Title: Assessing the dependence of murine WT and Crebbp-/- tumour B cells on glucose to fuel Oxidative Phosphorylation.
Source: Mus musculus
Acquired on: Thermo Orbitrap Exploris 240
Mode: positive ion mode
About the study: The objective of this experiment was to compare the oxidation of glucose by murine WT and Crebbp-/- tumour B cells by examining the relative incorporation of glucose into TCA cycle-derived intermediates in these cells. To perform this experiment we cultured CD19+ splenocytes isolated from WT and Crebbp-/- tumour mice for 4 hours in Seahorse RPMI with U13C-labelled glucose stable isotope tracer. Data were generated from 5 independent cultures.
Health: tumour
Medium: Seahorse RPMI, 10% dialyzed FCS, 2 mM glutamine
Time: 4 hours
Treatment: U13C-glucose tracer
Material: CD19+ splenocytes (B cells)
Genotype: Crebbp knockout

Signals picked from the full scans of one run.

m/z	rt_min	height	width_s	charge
279.159	9.76	6.2e4	87	-
383.218	9.78	7.4e5	501	1
643.927	9.78	1.3e5	21	-
246.134	9.78	8.2e4	137	-
380.174	9.78	5.3e4	88	-
212.089	9.80	5.3e5	23	-
512.017	9.80	1.8e5	19	-
741.904	9.80	1.1e5	16	-
705.940	9.80	1.0e5	9	-
525.030	9.80	7.2e4	17	-
567.970	9.80	7.0e4	19	-
545.950	9.80	6.0e4	18	-
394.190	9.80	5.5e4	36	-
535.002	9.81	2.9e5	21	1
719.091	9.81	1.7e5	20	1
605.980	9.81	1.3e5	14	-
193.133	9.81	1.0e5	112	-
516.030	9.81	8.6e4	14	-
724.108	9.81	8.3e4	12	-
725.925	9.81	6.9e4	20	-
529.985	9.83	5.5e5	21	-
529.973	9.83	1.4e5	20	1
586.977	9.83	1.1e5	20	-
212.052	9.83	1.0e5	19	-
746.921	9.83	8.1e4	15	1
610.997	9.83	7.3e4	15	-
484.277	9.83	6.7e4	11	-
212.113	9.83	6.3e4	31	-
591.994	9.83	6.0e4	19	-
406.222	9.83	5.5e4	89	-
212.077	9.83	5.3e4	41	-
136.062	9.84	1.1e6	17	1
242.642	9.84	9.9e5	11	2
186.124	9.84	5.1e5	360	-
171.149	9.84	3.1e5	222	-
618.199	9.84	1.2e5	16	-
570.999	9.84	1.2e5	23	-
823.596	9.84	6.5e4	13	-
196.080	9.84	6.0e4	37	-
649.946	9.84	5.7e4	21	-
706.226	9.86	1.5e5	18	-
534.990	9.86	7.8e4	18	-
425.179	9.86	6.2e4	66	-
215.094	9.87	2.3e5	47	-
617.823	9.87	1.4e5	15	2
212.106	9.87	1.2e5	22	-
172.150	9.87	1.0e5	124	-
617.698	9.87	9.6e4	22	-
212.139	9.87	7.3e4	7	-
347.150	9.87	6.6e4	22	-
226.180	9.89	6.7e4	276	-
530.989	9.89	6.1e4	26	-
744.083	9.90	1.1e5	10	-
212.084	9.90	9.9e4	23	-
388.197	9.90	7.3e4	104	-
823.763	9.90	5.7e4	17	-
617.948	9.92	2.2e5	12	-
564.175	9.92	6.0e4	40	-
157.097	9.92	5.3e4	148	-
559.158	9.95	1.2e5	54	-
618.074	10.00	1.8e5	21	-
706.513	10.00	7.8e4	25	-
316.961	10.00	6.8e4	67	-
142.086	10.03	6.8e4	133	-
618.450	10.05	5.6e4	6	-
290.072	10.05	5.4e4	53	-
404.026	10.06	3.6e5	11	-
409.042	10.06	8.1e4	14	-
458.182	10.06	6.4e4	58	-
199.128	10.09	1.0e5	26	-
426.007	10.09	7.1e4	13	-
212.089	10.11	4.2e5	19	-
198.120	10.11	2.9e5	65	-
247.094	10.11	2.6e5	68	1
291.082	10.11	9.8e4	8	-
134.045	10.11	5.4e4	8	-
212.089	10.12	4.4e5	20	-
397.165	10.17	8.2e4	12	-
252.111	10.19	1.2e5	69	-
452.013	10.19	8.0e4	26	-
746.099	10.19	6.8e4	9	-
751.116	10.19	6.4e4	5	-
215.094	10.20	2.1e5	80	1
212.099	10.22	8.3e5	7	-
212.102	10.22	3.7e5	5	-
613.160	10.22	1.7e5	8	1
543.973	10.22	6.2e4	24	-
300.892	10.23	7.5e4	17	-
262.907	10.25	1.3e5	71	-
185.112	10.25	9.4e4	15	-
486.281	10.27	8.5e4	132	-
76.076	10.30	8.6e4	17	-
210.112	10.33	9.2e4	401	-
244.191	10.33	8.8e4	196	-
249.072	10.36	9.0e4	7	-
714.726	10.36	6.2e4	7	-
275.925	10.36	5.9e4	9	-
621.569	10.38	2.6e5	24	-
142.939	10.38	1.1e5	9	-
354.027	10.38	8.4e4	10	-
218.975	10.38	8.0e4	7	-
262.897	10.38	5.8e4	15	-
297.907	10.38	5.4e4	8	-
452.003	10.38	5.3e4	14	-
206.117	10.39	1.1e5	59	-
621.444	10.41	3.8e5	22	-
710.651	10.41	1.7e5	7	-
338.342	10.41	6.7e4	164	-
198.622	10.42	8.9e4	56	-
212.090	10.44	3.8e5	32	-
621.194	10.44	2.8e5	30	-
828.257	10.46	4.1e5	37	-
621.319	10.46	3.1e5	39	-
710.508	10.46	2.5e5	40	-
621.068	10.46	1.2e5	23	-
710.794	10.46	9.8e4	30	-
709.935	10.50	7.5e5	50	-
709.792	10.50	5.3e5	52	-
229.199	10.50	5.8e4	131	-
194.085	10.52	9.9e5	22	-
118.086	10.52	6.7e5	21	-
203.150	10.52	6.2e5	11	1
423.183	10.52	5.6e5	221	-
710.221	10.52	5.4e5	43	-
212.088	10.52	4.1e5	39	-
827.922	10.52	3.5e5	23	1
621.695	10.52	1.5e5	26	-
621.820	10.52	1.1e5	10	-
710.078	10.53	7.5e5	49	-
828.090	10.53	3.9e5	47	2
709.648	10.55	2.9e5	19	-
507.019	10.55	2.7e5	20	1
511.974	10.55	1.1e5	19	-
489.992	10.57	1.6e5	17	-
506.958	10.57	1.2e5	23	-
710.937	10.57	9.2e4	15	-
714.810	10.57	8.4e4	9	-
466.014	10.57	8.4e4	16	-
715.061	10.57	5.7e4	12	-
315.025	10.57	5.4e4	9	-
444.032	10.58	4.1e5	16	1
828.424	10.60	3.3e5	42	-
502.003	10.60	3.2e5	18	1
484.976	10.60	1.8e5	21	-
621.945	10.60	7.1e4	30	-
710.365	10.61	4.3e5	33	-
449.049	10.61	1.3e5	16	-
827.755	10.63	1.4e5	23	-
185.112	10.63	8.9e4	10	-
212.139	10.63	6.5e4	19	-
711.081	10.65	5.9e4	31	-
779.610	10.66	7.8e4	14	-
612.105	10.66	5.5e4	7	-
828.758	10.68	1.1e5	27	-
617.949	10.68	5.6e4	5	-
715.145	10.68	5.5e4	6	-
142.948	10.71	2.0e5	186	-
714.727	10.71	1.3e5	12	-
410.032	10.73	1.0e5	58	-
424.187	10.73	9.5e4	161	-
617.823	10.74	6.4e4	10	-
779.337	10.74	5.5e4	27	-
228.196	10.76	3.8e5	502	-
147.076	10.76	1.5e5	4	-
194.085	10.77	8.3e5	4	-
164.128	10.79	1.1e5	13	-
256.890	10.79	6.9e4	83	-
779.519	10.82	7.9e4	8	-
779.428	10.82	5.5e4	11	-
315.159	10.84	3.3e5	154	-
85.076	10.84	5.9e4	28	-
543.142	10.86	5.8e4	120	-
779.702	10.87	9.0e4	6	-
445.996	10.87	7.7e4	97	-
214.647	10.87	6.3e4	16	-
218.984	10.89	3.2e5	237	-
714.643	10.90	1.2e5	5	3
714.560	10.92	1.0e5	18	-
857.471	10.92	6.9e4	11	-
212.139	10.92	6.3e4	9	-
177.958	10.93	1.4e5	173	-
714.811	10.93	1.1e5	24	-
483.992	10.95	1.6e5	34	-
297.917	10.95	9.5e4	138	-
203.007	10.97	1.1e5	124	-
779.793	10.97	9.1e4	5	-
212.088	10.98	3.6e5	28	-
714.476	10.98	1.2e5	9	-
194.085	11.00	8.8e5	9	-
92.071	11.00	1.1e5	244	-
369.250	11.01	1.2e5	12	-
185.128	11.01	7.8e4	13	-
709.648	11.03	2.0e5	9	-
175.133	11.03	5.3e4	38	-
179.128	11.06	1.2e5	13	-
329.005	11.06	9.9e4	397	-
315.301	11.06	5.7e4	79	-
212.090	11.08	4.5e5	9	-
212.099	11.09	1.0e6	5	-
357.250	11.11	2.3e5	13	1
